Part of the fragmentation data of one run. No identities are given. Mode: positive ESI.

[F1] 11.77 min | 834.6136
104.108:2 125.002:3 146.985:10 184.077:100 185.080:8 186.084:3 263.238:2 337.278:2 575.518:13 576.518:7 577.517:2 651.549:8 652.550:5 775.541:5 776.545:4 832.605:3 834.610:8

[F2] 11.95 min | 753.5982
105.071:3 119.086:3 125.003:3 135.121:4 146.983:7 184.077:100 185.080:8 307.302:2 361.280:12 362.284:4 363.296:8 364.262:3 364.300:2 387.293:2 389.309:4 392.300:7 570.533:12 571.534:7 609.536:2 611.547:3 694.525:9 695.533:5 695.539:4 753.601:4

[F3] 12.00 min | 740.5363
93.070:2 95.087:4 105.071:4 109.103:5 117.071:3 119.086:4 123.082:3 123.119:5 133.104:4 135.117:2 137.136:4 145.106:4 147.119:6 159.118:4 161.135:3 184.077:43 185.080:3 191.187:2 203.183:9 239.240:6 269.230:3 282.286:3 287.241:3 311.263:3 313.280:45 314.284:9 315.284:2 330.286:7 331.289:4 361.281:5 367.289:5 436.287:2 599.514:100 600.518:53 601.518:9 603.544:6

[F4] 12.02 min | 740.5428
95.088:3 105.072:5 109.103:5 119.088:7 123.120:2 133.103:5 137.137:3 143.088:2 147.121:4 159.121:3 175.153:3 184.078:28 203.185:7 204.190:3 239.243:7 269.231:4 270.233:2 282.288:2 311.271:3 313.282:60 314.285:13 315.287:2 330.288:8 361.283:3 367.294:3 599.519:100 600.522:50 601.524:12 602.533:2 603.546:3

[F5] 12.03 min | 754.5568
95.087:2 107.087:2 109.104:3 125.003:3 143.090:2 146.985:51 184.078:100 185.082:5 203.184:3 237.228:3 361.283:10 362.287:4 363.299:6 366.315:2 389.317:3 392.301:4 439.232:2 549.503:20 550.504:3 551.514:3 570.534:7 571.485:22 572.488:10 573.494:3 611.559:2 694.531:4 695.479:19 696.481:7 697.480:5 754.555:22

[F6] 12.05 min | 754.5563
109.105:3 121.103:2 146.985:55 147.989:2 184.078:100 185.079:5 237.226:3 307.306:3 330.291:2 337.282:2 361.283:12 362.284:3 363.296:8 365.303:3 389.312:3 392.302:3 441.248:3 549.500:23 550.506:7 570.537:5 571.484:27 572.488:13 573.488:6 694.531:5 695.481:25 696.480:14 697.487:6 752.588:2 754.554:26

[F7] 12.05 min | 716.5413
95.088:4 109.102:6 111.120:3 123.117:4 137.136:4 149.138:3 151.155:2 161.140:2 175.150:3 184.078:28 185.083:2 239.243:6 240.246:3 245.234:2 263.243:3 282.286:4 306.287:3 313.281:4 337.279:5 575.518:100 576.521:39 577.529:16

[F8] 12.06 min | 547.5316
163.151:3 175.154:4 210.191:100 211.195:17 227.217:26 228.219:3 530.509:6 531.500:2 547.531:7

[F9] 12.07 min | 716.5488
95.088:4 123.121:3 133.106:2 137.136:3 153.134:2 163.156:3 175.155:2 184.080:21 239.245:10 263.246:8 282.287:3 306.288:6 313.283:6 319.272:3 337.285:5 338.288:2 339.301:2 575.525:100 576.527:42 577.534:12 716.545:3

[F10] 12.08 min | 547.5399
147.120:2 209.208:3 210.193:100 211.196:19 212.200:2 227.220:23 530.515:2 531.509:2 547.540:5

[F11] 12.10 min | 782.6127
125.006:8 184.086:100 185.086:25 186.087:4 782.611:26

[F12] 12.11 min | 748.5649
91.057:3 105.074:6 107.091:6 109.107:5 117.075:3 119.091:5 121.108:5 131.091:4 133.108:4 135.124:5 143.091:3 145.109:3 149.140:4 159.125:4 161.140:4 184.083:90 185.086:6 201.172:4 265.265:5 266.299:11 279.281:16 354.295:5 359.275:5 361.288:7 364.279:23 365.280:4 385.293:100 386.297:27 387.300:5 604.566:5 605.579:34 606.582:15 607.542:8 607.585:3 608.541:4 746.643:5

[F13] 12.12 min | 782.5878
104.108:2 125.002:15 166.065:2 184.081:100 185.080:47 186.081:6 496.348:3 782.585:30

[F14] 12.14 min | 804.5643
125.001:3 146.984:11 184.077:100 185.079:4 599.512:4 621.493:16 622.500:7 623.502:2 745.489:11 746.495:4 804.564:12

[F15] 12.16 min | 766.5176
105.066:3 107.082:2 109.097:2 119.082:2 121.098:2 133.097:3 135.113:3 147.111:2 184.068:100 185.072:12 186.072:4 203.175:6 265.246:5 269.219:3 330.270:4 339.279:24 340.285:7 341.293:2 361.266:3 393.290:3 625.501:52 626.505:22 627.512:9 628.515:2 763.582:3

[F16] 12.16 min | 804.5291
124.996:3 146.978:19 184.068:100 185.071:2 313.265:3 599.485:5 600.489:3 621.468:25 622.471:12 745.457:18 746.460:8 747.460:2 804.529:21

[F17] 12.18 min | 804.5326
146.978:13 184.069:100 185.072:3 313.266:3 599.488:4 621.469:23 622.473:10 745.459:11 746.463:5 804.533:16

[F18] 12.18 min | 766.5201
95.082:2 107.085:2 109.097:3 121.098:3 124.996:6 133.099:2 135.114:3 146.977:3 163.144:2 184.069:100 185.073:14 186.073:6 203.174:7 265.244:4 330.271:2 339.281:27 339.338:2 340.285:6 393.287:2 575.485:3 597.470:3 625.505:48 626.507:20 627.513:8 721.460:3 763.583:3

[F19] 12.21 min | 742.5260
95.084:8 97.097:4 109.100:3 123.115:9 135.113:5 147.114:3 149.128:9 161.129:4 165.163:4 184.070:71 185.074:7 205.188:4 247.237:4 263.232:17 264.232:4 265.247:10 267.266:3 306.277:5 308.290:6 321.273:3 330.271:4 337.269:9 339.282:5 341.298:5 362.266:3 480.297:3 599.494:10 599.573:3 600.494:6 601.508:100 602.512:48 603.522:24 604.526:8 605.538:21 605.612:3 606.564:5

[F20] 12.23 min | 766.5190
109.100:3 119.082:2 124.996:3 133.097:2 146.978:7 184.069:100 185.072:14 186.074:7 203.173:4 265.248:5 339.280:14 340.283:3 597.469:3 625.503:31 626.505:16 627.514:4 628.519:2 721.458:4 722.456:3 758.551:4 762.573:2 763.585:4

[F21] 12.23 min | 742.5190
95.084:5 109.098:4 111.112:4 121.099:6 123.113:5 133.096:4 135.113:5 147.114:3 151.146:3 153.124:3 163.143:3 165.164:3 175.144:4 184.069:57 185.069:3 247.238:7 263.230:9 265.246:14 266.250:4 306.272:9 308.291:6 309.286:3 313.266:4 337.264:10 339.282:9 341.293:4 537.467:3 599.486:6 600.490:5 601.504:100 601.591:5 602.506:42 602.587:3 603.513:31 604.517:8 605.539:22

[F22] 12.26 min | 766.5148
119.082:2 124.995:3 146.977:7 184.068:100 185.071:11 186.072:5 203.174:3 330.268:2 339.279:11 340.283:2 341.291:4 342.301:3 575.482:2 597.466:4 625.500:27 626.502:12 627.510:4 721.453:3 758.547:4 759.551:2 763.577:3

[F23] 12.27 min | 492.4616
93.065:6 100.107:4 107.088:7 123.108:5 133.091:5 137.122:5 154.159:4 154.895:5 166.061:6 181.023:3 183.177:6 201.253:4 224.234:6 225.231:8 228.237:9 231.103:6 236.229:100 236.287:6 237.233:30 238.244:3 238.861:5 239.944:5 252.259:10 254.239:33 255.290:4 256.253:5 264.260:52 265.259:4 267.996:4 273.073:6 282.273:14 283.263:4 325.272:4 363.858:4 475.450:5 492.460:13

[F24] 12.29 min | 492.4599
74.925:6 95.081:5 121.094:4 144.934:7 147.019:4 174.981:4 183.178:6 184.065:3 208.194:3 212.228:3 219.210:4 224.229:30 225.229:5 236.146:3 236.229:100 237.233:30 237.271:5 238.227:5 238.857:3 239.244:3 252.257:7 253.260:4 254.240:21 255.236:8 257.258:5 264.256:31 265.259:10 266.265:4 282.270:9 328.252:3 403.343:5 417.013:3 452.293:3 462.448:4 474.442:3 489.280:5

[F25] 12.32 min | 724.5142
105.068:6 107.084:4 119.084:5 121.098:4 129.053:5 131.083:5 133.099:6 135.114:3 145.098:4 147.115:3 157.098:3 159.114:3 161.128:3 171.113:4 175.144:3 184.070:25 185.074:4 185.130:3 197.114:3 203.176:12 204.181:3 266.279:11 267.282:3 269.222:8 279.263:13 280.265:5 287.232:3 330.272:5 361.268:100 362.270:24 363.273:4 364.254:23 365.258:7 438.289:4 583.497:8 584.499:4

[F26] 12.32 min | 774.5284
105.067:3 109.098:5 117.065:4 119.084:4 121.099:4 133.098:3 135.115:4 145.097:3 147.114:4 159.115:3 161.130:4 173.094:3 175.143:3 184.069:100 185.074:8 187.143:3 292.295:8 293.300:3 305.282:3 310.303:3 339.281:3 354.278:5 385.265:66 386.269:22 387.277:3 390.270:20 391.268:3 464.306:3 591.515:3 629.538:5 630.540:3 631.549:8 632.560:6 633.509:3 633.555:5 636.527:3

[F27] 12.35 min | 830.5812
104.109:2 129.058:2 141.061:2 143.084:2 146.984:25 184.077:100 185.082:4 204.192:2 209.021:2 247.245:3 339.295:7 387.301:2 441.245:3 467.265:2 504.353:2 625.530:6 626.518:6 647.513:38 648.516:18 649.521:6 771.509:25 772.511:14 773.507:3 774.508:2 830.584:33

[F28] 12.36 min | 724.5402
93.071:3 95.086:4 105.071:4 107.086:3 109.102:4 119.087:7 121.102:5 129.057:4 131.088:5 133.103:7 135.119:5 147.118:5 149.134:3 157.103:4 159.120:3 163.149:3 171.120:4 175.152:4 184.076:22 185.080:4 203.182:14 204.184:3 266.288:13 269.231:9 279.273:17 280.275:5 284.299:3 330.284:6 361.280:100 362.283:25 363.286:4 364.268:27 365.271:5 438.305:4 583.517:8 584.518:4

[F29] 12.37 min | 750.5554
95.087:4 109.102:3 117.071:3 119.087:4 121.103:5 123.119:3 131.087:9 133.103:6 135.117:6 145.103:4 147.117:3 157.102:4 171.120:4 175.152:4 184.076:31 185.079:5 187.151:3 201.167:4 266.290:8 269.226:3 279.272:11 280.274:4 356.297:4 361.280:22 362.282:9 364.267:20 365.274:9 385.279:7 387.296:100 388.299:23 389.303:5 392.298:6 606.511:4 606.562:10 609.532:8 610.538:4

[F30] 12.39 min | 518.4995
96.077:3 108.083:3 111.857:3 121.099:3 123.118:3 130.159:4 137.131:3 147.118:3 150.130:3 163.143:3 191.179:4 199.222:3 220.221:3 224.286:2 236.245:3 241.069:3 250.257:20 251.261:3 256.263:11 257.267:2 261.197:3 262.256:100 263.257:25 264.272:5 265.277:2 279.993:2 280.266:24 281.267:5 281.975:3 341.291:2 352.214:4 359.964:2 466.385:2 486.372:3 500.490:2 516.494:4

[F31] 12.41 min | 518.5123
97.089:3 109.103:3 110.107:3 119.094:2 121.109:3 126.872:3 143.956:4 182.802:3 184.081:2 200.092:2 210.940:2 212.861:2 239.252:3 250.262:13 251.261:3 254.270:3 256.271:5 260.989:2 262.263:100 262.787:2 263.264:18 264.273:4 265.281:3 276.241:3 280.274:12 281.279:7 328.197:2 400.976:3 475.300:2 488.505:5 500.500:2 501.493:2 516.430:4 518.513:7

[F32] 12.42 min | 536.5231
250.263:9 262.263:100 263.265:18 264.275:5 280.274:18 518.511:2

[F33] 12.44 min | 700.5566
95.089:12 111.122:5 121.106:4 123.123:8 125.108:4 133.108:7 135.121:5 136.123:6 149.142:7 155.016:4 163.156:6 175.155:4 184.081:14 263.249:8 266.294:7 267.305:4 279.281:16 280.286:4 282.292:6 306.293:7 311.266:10 313.289:5 314.288:8 336.111:4 337.288:100 338.291:18 339.301:29 340.303:12 364.277:20 365.284:5 390.304:6 438.314:4 559.531:9 560.530:6 561.545:5 610.942:5

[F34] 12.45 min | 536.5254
95.093:4 109.104:5 139.118:3 142.128:3 184.080:4 185.016:3 194.132:3 211.215:3 224.255:3 225.241:4 226.239:3 236.246:9 236.271:3 250.264:14 250.302:3 251.267:8 252.280:11 253.242:3 253.282:7 256.276:6 262.264:100 262.325:3 263.269:21 264.278:38 264.320:3 265.285:15 271.253:4 280.275:27 281.278:5 282.288:6 283.289:4 284.292:3 308.077:3 431.982:3 500.512:3 520.546:5

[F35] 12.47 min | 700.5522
95.088:3 109.103:7 121.106:5 123.121:4 133.107:5 135.122:6 136.121:5 147.120:4 151.120:4 151.152:3 155.010:5 163.150:4 177.171:3 184.080:10 237.227:5 263.245:3 265.259:4 266.292:6 279.279:20 284.301:4 306.287:3 311.269:9 313.285:13 314.290:4 335.791:3 337.286:100 338.289:15 339.302:15 340.306:7 364.276:20 365.276:4 390.294:7 559.527:6 560.529:4 561.540:4 700.553:4

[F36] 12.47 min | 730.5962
95.086:3 108.093:3 109.103:4 111.120:3 121.102:3 123.122:4 125.003:3 135.121:6 147.119:2 149.140:3 155.017:3 163.153:3 177.169:2 184.080:100 184.120:4 185.084:5 205.191:5 247.256:3 263.244:4 265.263:3 282.293:2 289.302:3 307.310:9 310.324:3 337.285:16 338.288:2 339.302:26 340.303:11 367.330:3 392.307:8 393.312:2 586.544:3 587.555:3 589.538:11 590.541:6 591.554:5

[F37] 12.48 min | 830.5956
91.053:3 105.080:2 117.074:2 125.003:4 135.123:4 145.108:3 146.987:9 161.141:2 165.169:2 184.079:100 188.173:2 196.081:3 204.099:2 205.117:3 267.278:2 313.158:2 313.337:3 321.133:3 341.316:2 341.344:3 387.290:2 389.319:7 462.746:2 469.316:3 470.294:3 498.976:3 625.541:3 628.549:2 647.525:14 648.523:6 657.592:3 747.057:3 771.516:8 772.517:5 778.904:3 830.600:11

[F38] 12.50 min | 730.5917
109.104:4 121.106:5 135.122:3 143.050:2 163.150:7 175.156:3 184.079:100 185.082:5 247.251:3 265.264:6 294.330:3 295.327:4 297.311:3 306.291:3 307.307:7 308.305:3 337.287:12 338.293:5 339.300:47 340.303:8 341.316:3 363.294:3 364.283:3 367.333:3 390.278:3 391.293:3 392.306:8 393.300:3 586.548:5 587.546:4 589.536:21 589.660:3 590.539:11 591.554:4 727.538:3 730.592:2

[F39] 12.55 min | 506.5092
107.088:4 114.006:4 118.147:3 134.108:4 136.954:5 141.136:5 186.135:4 189.960:4 195.126:6 222.091:5 224.253:4 236.238:5 238.260:16 239.263:5 241.103:3 242.252:4 249.766:3 250.262:100 251.265:32 252.983:4 254.072:4 256.279:6 264.277:11 265.282:7 268.272:14 269.280:4 269.329:4 280.855:4 281.121:4 282.291:4 283.288:4 366.324:4 380.392:3 404.065:6 441.036:3 489.509:4

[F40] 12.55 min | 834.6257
95.088:2 104.102:2 106.053:3 117.074:2 120.971:2 125.003:5 130.051:2 131.090:3 145.110:2 146.987:4 159.120:3 173.141:2 174.142:3 183.120:2 184.079:100 184.133:2 185.082:9 203.195:2 243.088:3 293.238:2 341.318:3 342.317:2 355.321:2 385.281:3 398.280:3 421.288:3 577.534:6 631.596:2 651.555:33 651.638:3 652.559:15 652.608:4 778.586:2 830.572:3 832.596:2 834.624:9

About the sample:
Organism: Homo sapiens
Mass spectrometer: maXis
Preparation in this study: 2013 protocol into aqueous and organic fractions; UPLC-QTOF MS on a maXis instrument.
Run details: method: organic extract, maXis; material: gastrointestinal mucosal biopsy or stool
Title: Human dataset
